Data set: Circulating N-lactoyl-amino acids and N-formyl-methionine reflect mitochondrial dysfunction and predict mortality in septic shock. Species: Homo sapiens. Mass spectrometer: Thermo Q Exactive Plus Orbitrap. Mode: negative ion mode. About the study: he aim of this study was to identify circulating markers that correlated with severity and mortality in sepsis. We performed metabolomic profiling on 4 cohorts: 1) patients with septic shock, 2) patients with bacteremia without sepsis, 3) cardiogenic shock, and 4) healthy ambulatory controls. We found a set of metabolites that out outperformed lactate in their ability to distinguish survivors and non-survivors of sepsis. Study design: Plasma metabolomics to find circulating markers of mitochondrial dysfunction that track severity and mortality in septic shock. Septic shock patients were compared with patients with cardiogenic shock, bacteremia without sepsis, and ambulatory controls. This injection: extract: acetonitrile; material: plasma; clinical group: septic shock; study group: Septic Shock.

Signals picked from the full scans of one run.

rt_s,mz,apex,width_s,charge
129,345.156,4.7e4,38,-
129,301.683,4.7e4,19,-
130,211.047,7.2e5,12,1
130,276.820,4.0e5,11,-
130,391.026,3.8e5,12,1
130,200.797,2.2e5,16,-
130,449.082,1.8e5,14,1
130,181.928,1.4e5,12,-
130,447.066,1.4e5,14,1
130,278.818,1.3e5,11,-
130,358.874,1.0e5,14,-
130,453.096,7.6e4,14,-
130,305.992,7.1e4,8,-
130,303.994,6.9e4,8,-
130,415.054,5.4e4,19,-
130,298.686,4.9e4,8,-
130,360.872,4.7e4,11,-
130,371.007,4.7e4,10,-
130,302.705,4.3e4,14,-
132,426.055,4.6e5,25,1
132,274.823,3.9e5,11,-
132,357.102,3.2e5,21,-
132,529.181,3.1e5,16,1
132,505.981,1.8e5,13,-
132,590.881,1.8e5,21,1
132,507.979,1.8e5,12,1
132,576.250,1.6e5,16,-
132,272.825,1.5e5,10,-
132,574.252,1.4e5,16,1
132,373.773,1.3e5,12,-
132,114.986,1.3e5,16,-
132,179.930,1.2e5,12,-
132,176.002,1.1e5,17,-
132,378.729,1.1e5,12,-
132,423.066,8.9e4,13,-
132,338.008,8.8e4,12,-
132,862.889,8.5e4,13,-
132,380.727,8.1e4,12,-
132,279.778,7.6e4,12,-
132,425.081,7.5e4,16,-
132,736.993,7.5e4,13,-
132,140.986,7.4e4,13,-
132,734.995,7.3e4,14,-
132,451.098,6.8e4,13,-
132,336.160,6.7e4,17,-
132,281.776,6.5e4,12,-
132,296.688,6.0e4,10,-
132,371.121,5.1e4,11,-
132,220.767,4.6e4,19,-
132,479.148,4.4e4,8,-
132,577.148,4.3e4,10,-
133,230.978,6.3e5,11,1
133,578.247,2.9e5,27,-
133,181.842,1.7e5,19,-
133,268.931,1.5e5,17,-
133,270.929,1.4e5,17,-
133,532.839,1.2e5,30,-
133,222.765,1.1e5,20,-
133,176.850,9.6e4,18,-
133,582.378,9.3e4,30,1
133,376.731,8.5e4,12,-
133,860.892,8.1e4,8,-
133,162.920,7.8e4,19,-
133,425.065,7.7e4,16,-
133,160.922,6.5e4,19,-
133,257.078,5.9e4,11,-
133,411.056,5.7e4,16,-
133,192.944,5.6e4,13,-
133,510.253,5.4e4,23,-
133,343.086,5.2e4,19,-
133,159.041,5.0e4,11,-
133,354.878,5.0e4,12,-
133,214.018,4.6e4,13,-
133,182.841,4.3e4,16,-
133,365.090,4.2e4,7,-
134,189.004,6.4e5,18,1
134,80.920,2.7e5,6,-
134,78.922,2.4e5,7,-
134,286.731,1.7e5,17,-
134,179.844,1.6e5,20,-
134,224.763,8.1e4,17,-
134,524.278,8.1e4,19,-
134,261.008,7.6e4,18,-
134,244.968,7.1e4,7,-
134,303.681,6.0e4,19,-
134,282.735,5.8e4,16,-
134,306.976,5.7e4,10,-
134,190.946,5.4e4,7,-
134,413.054,5.3e4,17,-
134,147.066,5.2e4,17,-
134,308.974,5.0e4,10,-
134,80.921,4.9e4,11,-
134,300.707,4.7e4,14,-
134,207.051,4.4e4,36,-
135,117.019,4.5e5,18,-
135,161.009,2.4e5,19,-
135,284.733,1.8e5,16,-
135,392.995,1.7e5,12,1
135,227.050,1.4e5,23,-
135,311.071,1.3e5,13,-
135,178.848,8.5e4,19,-
135,246.966,6.4e4,8,-
135,288.729,6.3e4,10,-
135,388.640,4.8e4,7,-
135,132.067,4.3e4,10,-
136,111.020,3.4e5,12,-
136,388.982,2.5e5,12,1
136,390.997,1.7e5,13,-
136,268.127,1.2e5,22,-
136,602.347,5.3e4,29,-
136,323.008,4.3e4,7,-
138,319.005,6.8e5,12,1
138,254.623,5.1e5,33,2
138,449.255,2.7e5,30,-
138,309.055,2.2e5,23,1
138,115.015,1.2e5,12,-
138,579.250,1.1e5,27,-
138,580.363,1.0e5,28,1
138,318.017,9.8e4,8,-
138,197.057,9.4e4,11,-
138,91.056,8.8e4,17,-
138,316.019,8.7e4,8,-
138,480.310,7.6e4,21,-
138,399.000,6.6e4,12,-
138,105.038,6.1e4,27,-
138,199.134,5.8e4,24,-
139,554.347,6.4e5,24,1
139,113.036,1.3e5,16,-
139,281.033,7.2e4,8,-
139,400.998,6.6e4,11,-
139,209.103,6.4e4,10,-
139,120.909,5.6e4,13,-
139,118.911,5.5e4,11,-
140,267.124,7.9e5,19,-
140,124.040,2.7e5,18,-
140,169.062,1.8e5,11,-
140,167.083,1.5e5,17,-
140,537.331,1.1e5,16,1
140,367.140,9.9e4,33,-
140,139.051,7.5e4,12,-
140,279.035,7.0e4,10,-
140,106.044,6.7e4,15,-
140,138.876,6.1e4,11,-
141,199.109,3.4e5,11,1
141,156.991,2.9e5,100,-
141,295.954,1.6e5,11,-
141,135.045,1.2e5,19,-
141,233.067,9.5e4,11,-
141,125.047,7.7e4,11,-
141,136.878,6.4e4,9,-
141,352.113,5.9e4,23,-
141,104.026,4.6e4,16,-
142,194.054,1.9e5,15,-
142,152.012,1.4e5,12,-
142,259.130,1.0e5,11,-
142,165.894,7.9e4,10,-
142,183.027,7.1e4,10,-
142,500.279,6.7e4,22,-
142,123.056,4.5e4,16,-
144,276.994,5.6e5,11,1
144,239.079,3.5e5,11,-
144,297.952,1.6e5,11,-
144,163.897,8.9e4,10,-
144,276.049,4.5e4,11,-
144,116.973,4.4e4,10,-
145,411.082,1.2e5,7,-
145,181.054,9.6e4,12,-
145,275.056,9.6e4,10,-
145,127.001,8.1e4,27,-
145,148.077,6.9e4,18,-
145,241.076,6.7e4,11,-
145,434.132,6.0e4,7,-
145,478.294,5.4e4,26,-
146,279.024,1.8e5,7,-
146,110.036,1.7e5,16,-
146,252.005,1.0e5,9,-
146,183.078,9.2e4,15,-
147,389.100,7.7e5,10,1
147,216.028,4.5e5,11,1
147,260.064,1.2e5,7,-
147,257.042,8.8e4,10,-
147,153.067,7.7e4,11,-
147,298.031,6.3e4,9,-
147,232.002,4.6e4,10,-
149,392.122,6.6e5,9,1
149,134.895,2.5e5,12,-
149,293.971,1.1e5,11,-
149,136.892,8.5e4,11,-
149,306.994,7.0e4,5,-
149,308.992,6.3e4,5,-
150,187.024,2.5e5,8,-
150,180.013,2.0e5,24,-
150,96.970,1.3e5,4,-
150,263.044,1.1e5,9,-
150,74.025,1.1e5,34,-
150,476.279,7.2e4,24,-
151,173.046,2.1e5,24,-
151,153.019,1.9e5,11,-
151,145.014,1.8e5,14,-
151,169.124,1.6e5,26,-
151,195.043,1.5e5,15,-
151,353.073,1.2e5,6,-
151,160.040,8.4e4,16,-
151,167.108,5.2e4,20,-
151,256.059,5.1e4,8,-
151,162.056,4.5e4,9,-
152,129.056,8.6e5,15,1
152,122.976,3.7e5,25,-
152,213.086,3.5e5,9,2
152,227.068,3.2e5,9,-
152,185.046,3.1e5,11,-
152,469.227,2.4e5,10,-
152,175.098,2.3e5,10,-
152,159.066,2.0e5,15,-
152,143.083,1.7e5,9,-
152,174.044,1.7e5,33,-
152,343.140,1.6e5,14,-
152,85.066,1.5e5,11,-
152,657.332,1.5e5,8,-
152,181.018,1.3e5,6,-
152,249.063,1.3e5,12,-
152,247.059,1.2e5,11,-
152,224.057,1.2e5,16,-
152,452.279,1.2e5,16,-
152,163.018,9.8e4,11,-
152,198.992,8.7e4,13,-
152,179.035,8.7e4,14,-
152,109.029,7.5e4,19,-
152,187.007,7.4e4,19,-
152,258.044,7.3e4,10,-
152,166.984,7.2e4,16,-
152,309.208,7.1e4,12,-
152,163.044,5.6e4,11,-
152,495.332,5.6e4,14,-
154,192.067,8.1e5,14,1
154,295.112,4.3e5,11,2
154,157.087,4.1e5,12,-
154,119.050,3.5e5,10,-
154,259.028,3.4e5,12,-
154,145.087,3.2e5,9,-
154,111.020,3.2e5,11,-
154,121.066,3.1e5,10,-
154,254.623,2.9e5,10,2
154,548.094,2.8e5,9,1
154,167.035,2.6e5,17,-
154,166.039,2.2e5,7,-
154,157.051,1.7e5,20,-
154,184.000,1.7e5,7,-
154,191.075,1.5e5,11,-
154,174.955,1.5e5,10,-
154,319.074,1.4e5,10,-
154,182.028,1.3e5,11,-
154,255.631,1.3e5,9,-
154,143.071,1.2e5,12,-
154,341.125,1.1e5,10,-
154,358.173,1.1e5,10,-
154,290.621,1.1e5,11,-
154,106.059,1.0e5,14,-
154,261.044,9.9e4,6,-
154,201.077,8.3e4,17,-
154,195.115,7.9e4,11,-
154,317.115,7.9e4,9,-
154,387.337,7.8e4,6,-
154,175.051,7.7e4,12,-
154,139.040,7.5e4,16,-
154,307.191,7.1e4,11,-
154,357.183,6.9e4,9,-
154,229.099,6.6e4,10,-
154,185.013,6.5e4,9,-
154,136.017,6.5e4,12,-
154,247.045,6.5e4,9,-
154,180.067,6.4e4,12,-
154,135.030,6.3e4,24,-
154,269.140,5.9e4,12,-
154,125.072,5.8e4,5,-
154,168.030,5.7e4,15,-
154,655.407,5.2e4,11,-
154,187.038,5.1e4,8,-
154,144.067,5.1e4,25,-
154,100.986,5.0e4,27,-
154,138.056,4.5e4,15,-
155,296.617,6.8e5,11,2
155,170.082,6.7e5,11,1
155,367.009,6.6e5,9,2
155,245.542,6.3e5,9,2
155,76.970,5.9e5,11,-
155,283.265,5.5e5,12,1
155,103.015,4.9e5,9,-
155,139.007,4.6e5,15,1
155,202.109,4.5e5,12,-
155,218.031,4.5e5,15,-
155,127.999,4.3e5,15,-
155,780.965,4.1e5,14,1
155,389.091,3.8e5,10,1
155,195.066,3.3e5,11,-
155,268.029,3.3e5,11,-
155,196.994,3.2e5,11,-
155,511.219,2.9e5,12,1
155,163.040,2.7e5,10,-
155,108.022,2.6e5,16,-
155,235.118,2.5e5,7,-
155,99.007,2.4e5,16,-
155,88.004,2.2e5,11,-
155,173.958,2.1e5,11,-
155,95.981,2.1e5,11,-
155,336.160,2.1e5,10,2
155,521.276,2.1e5,15,1
155,84.009,2.0e5,49,-
155,232.925,1.8e5,7,-
155,181.051,1.8e5,14,-
155,514.285,1.8e5,11,-
155,117.929,1.7e5,15,-
155,319.192,1.5e5,11,-
155,435.312,1.5e5,9,-
155,179.038,1.4e5,47,-
155,209.082,1.4e5,12,-
155,138.986,1.3e5,12,-
155,227.129,1.2e5,10,-
155,171.066,1.2e5,16,-
155,232.980,1.2e5,10,-
155,282.252,1.2e5,11,-
155,141.019,1.2e5,14,-
155,138.028,1.1e5,16,-
155,172.098,1.1e5,14,-
155,317.124,1.1e5,11,-
155,229.081,1.0e5,7,-
155,97.030,1.0e5,15,-
155,114.028,1.0e5,19,-
155,305.161,9.7e4,11,-
155,102.020,8.9e4,17,-
155,283.167,8.7e4,10,-
155,246.982,8.1e4,14,-
155,221.084,8.1e4,9,-
155,112.999,7.7e4,12,-
155,200.986,7.7e4,14,-
155,469.172,7.6e4,14,-
155,231.016,7.3e4,12,-
155,331.192,7.3e4,7,-
155,118.051,7.3e4,6,-
155,116.035,6.9e4,20,-
155,207.066,6.8e4,10,-
155,229.145,6.7e4,12,-
155,247.083,6.5e4,16,-
155,227.093,6.4e4,7,-
155,169.051,6.0e4,42,-
155,120.017,5.7e4,9,-
155,128.010,5.7e4,6,-
155,147.066,5.3e4,9,-
155,141.056,5.2e4,12,-
155,334.062,5.1e4,11,-
155,319.140,5.0e4,15,-
155,211.061,4.8e4,11,-
156,208.062,7.4e5,14,1
156,448.307,6.5e5,12,1
156,265.145,6.3e5,11,1
156,429.957,5.5e5,10,2
156,287.087,4.6e5,9,2
156,301.102,3.7e5,11,2
156,154.947,3.3e5,11,-
156,553.248,3.2e5,14,1
156,263.078,2.5e5,11,-
156,189.114,2.5e5,10,-
156,201.113,2.3e5,11,-
156,315.073,2.2e5,15,-
156,145.062,1.9e5,10,-
156,138.020,1.8e5,10,-
156,283.109,1.8e5,16,-
156,181.087,1.6e5,11,-
156,405.265,1.4e5,15,-
156,187.098,1.2e5,15,-
156,96.978,1.1e5,11,-
156,169.087,9.7e4,15,-
156,79.957,9.3e4,11,-
156,576.865,9.3e4,11,-
156,534.079,9.2e4,11,-
156,275.104,8.9e4,14,-
156,473.145,8.8e4,17,-
156,327.154,8.8e4,7,-
156,113.061,8.5e4,14,-
156,253.108,8.4e4,10,-
156,186.077,8.1e4,14,-
156,100.988,7.9e4,14,-
156,199.062,7.8e4,12,-
156,87.020,7.6e4,10,-
156,376.095,7.4e4,12,-
156,361.203,7.0e4,10,-
156,246.540,6.8e4,6,-
156,339.200,6.4e4,10,-
156,152.072,6.1e4,11,-
156,247.544,6.0e4,5,-
156,216.124,5.9e4,11,-
156,190.051,5.8e4,11,-
156,164.035,5.2e4,15,-
156,197.082,5.1e4,19,-
156,214.145,4.4e4,9,-
157,283.192,7.1e5,15,1
157,230.049,6.6e5,10,1
157,505.033,5.7e5,11,1
157,143.035,5.3e5,12,-
157,209.046,4.8e5,14,1
